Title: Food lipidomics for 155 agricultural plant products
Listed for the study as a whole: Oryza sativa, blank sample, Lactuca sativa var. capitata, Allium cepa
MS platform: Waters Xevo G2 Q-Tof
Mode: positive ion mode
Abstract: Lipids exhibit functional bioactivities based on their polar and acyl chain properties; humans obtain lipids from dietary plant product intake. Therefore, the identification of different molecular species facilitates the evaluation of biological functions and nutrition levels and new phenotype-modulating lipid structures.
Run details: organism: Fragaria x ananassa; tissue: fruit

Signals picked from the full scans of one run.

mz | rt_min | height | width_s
199.170 | 10.34 | 2.9e2 | 3
894.770 | 10.34 | 2.3e2 | 2
666.703 | 10.35 | 8.9e2 | 2
1076.964 | 10.35 | 3.2e2 | 1
149.023 | 10.35 | 8.4e2 | 12
965.836 | 10.35 | 5.9e2 | 2
129.099 | 10.35 | 4.4e2 | 2
279.152 | 10.37 | 7.4e2 | 2
667.714 | 10.37 | 5.2e2 | 3
139.123 | 10.37 | 4.4e2 | 8
125.106 | 10.37 | 3.8e2 | 8
1040.928 | 10.37 | 5.9e2 | 3
241.201 | 10.37 | 3.3e2 | 1
976.927 | 10.37 | 2.6e2 | 2
649.678 | 10.37 | 2.2e2 | 4
935.887 | 10.38 | 4.2e2 | 2
301.218 | 10.38 | 3.2e2 | 2
981.798 | 10.38 | 2.7e2 | 2
128.109 | 10.38 | 4.6e2 | 3
167.038 | 10.38 | 3.4e2 | 4
895.764 | 10.38 | 2.8e2 | 1
1004.940 | 10.39 | 6.5e2 | 2
1076.969 | 10.39 | 4.4e2 | 2
111.097 | 10.39 | 3.3e2 | 3
158.156 | 10.39 | 3.2e2 | 3
974.912 | 10.39 | 2.4e2 | 4
1027.968 | 10.39 | 2.3e2 | 3
188.961 | 10.39 | 7.2e2 | 1
190.960 | 10.39 | 6.0e2 | 4
1040.954 | 10.39 | 5.4e2 | 5
989.934 | 10.39 | 5.2e2 | 3
125.092 | 10.39 | 4.4e2 | 2
155.120 | 10.39 | 3.8e2 | 4
129.105 | 10.39 | 3.3e2 | 2
1474.384 | 10.39 | 3.0e2 | 2
934.856 | 10.39 | 2.6e2 | 3
690.497 | 10.39 | 2.5e2 | 2
1026.915 | 10.39 | 2.3e2 | 2
1039.922 | 10.40 | 3.5e2 | 3
964.908 | 10.40 | 3.2e2 | 1
900.798 | 10.40 | 2.9e2 | 3
156.113 | 10.40 | 2.2e2 | 1
965.866 | 10.40 | 5.8e2 | 4
279.160 | 10.40 | 3.5e2 | 2
128.105 | 10.42 | 6.0e2 | 2
896.770 | 10.42 | 2.9e2 | 4
1003.930 | 10.42 | 8.7e2 | 4
188.957 | 10.42 | 5.8e2 | 1
963.904 | 10.42 | 5.6e2 | 3
155.116 | 10.42 | 4.0e2 | 3
125.108 | 10.42 | 2.9e2 | 3
158.153 | 10.42 | 2.4e2 | 2
782.566 | 10.42 | 2.4e2 | 1
898.801 | 10.43 | 2.5e2 | 2
128.108 | 10.43 | 3.6e2 | 3
301.214 | 10.43 | 3.1e2 | 2
251.187 | 10.43 | 2.2e2 | 2
1016.945 | 10.44 | 3.6e2 | 6
1116.986 | 10.44 | 2.9e2 | 3
137.110 | 10.44 | 2.5e2 | 3
111.092 | 10.44 | 5.1e2 | 6
1014.930 | 10.44 | 4.5e2 | 2
894.756 | 10.44 | 4.4e2 | 3
450.354 | 10.44 | 3.7e2 | 2
207.157 | 10.44 | 2.8e2 | 3
1029.953 | 10.45 | 9.5e2 | 3
183.145 | 10.45 | 3.9e2 | 2
139.127 | 10.45 | 3.4e2 | 4
1076.978 | 10.45 | 2.8e2 | 1
1001.934 | 10.45 | 6.8e2 | 3
199.169 | 10.45 | 2.6e2 | 3
1057.949 | 10.46 | 4.7e2 | 2
1002.921 | 10.46 | 8.0e2 | 2
1102.983 | 10.46 | 5.7e2 | 2
886.832 | 10.46 | 5.1e2 | 3
896.746 | 10.46 | 3.5e2 | 2
1118.021 | 10.46 | 2.3e2 | 3
976.886 | 10.46 | 1.0e3 | 1
170.129 | 10.46 | 9.4e2 | 3
1014.939 | 10.46 | 6.6e2 | 2
338.347 | 10.46 | 2.6e2 | 2
991.875 | 10.47 | 5.8e2 | 4
1015.977 | 10.47 | 2.3e2 | 2
1104.004 | 10.47 | 3.9e2 | 2
188.958 | 10.48 | 7.1e2 | 3
992.861 | 10.48 | 5.0e2 | 2
147.935 | 10.48 | 4.2e2 | 2
241.203 | 10.48 | 2.4e2 | 2
128.106 | 10.48 | 5.0e2 | 3
1014.963 | 10.48 | 4.8e2 | 2
142.124 | 10.48 | 3.0e2 | 2
1056.959 | 10.48 | 2.3e2 | 3
151.126 | 10.49 | 3.8e2 | 3
978.870 | 10.49 | 3.3e2 | 2
892.747 | 10.49 | 2.9e2 | 2
1103.004 | 10.49 | 2.9e2 | 3
1067.759 | 10.49 | 2.5e2 | 4
419.318 | 10.49 | 3.0e2 | 1
125.107 | 10.49 | 4.6e2 | 2
301.217 | 10.49 | 4.4e2 | 4
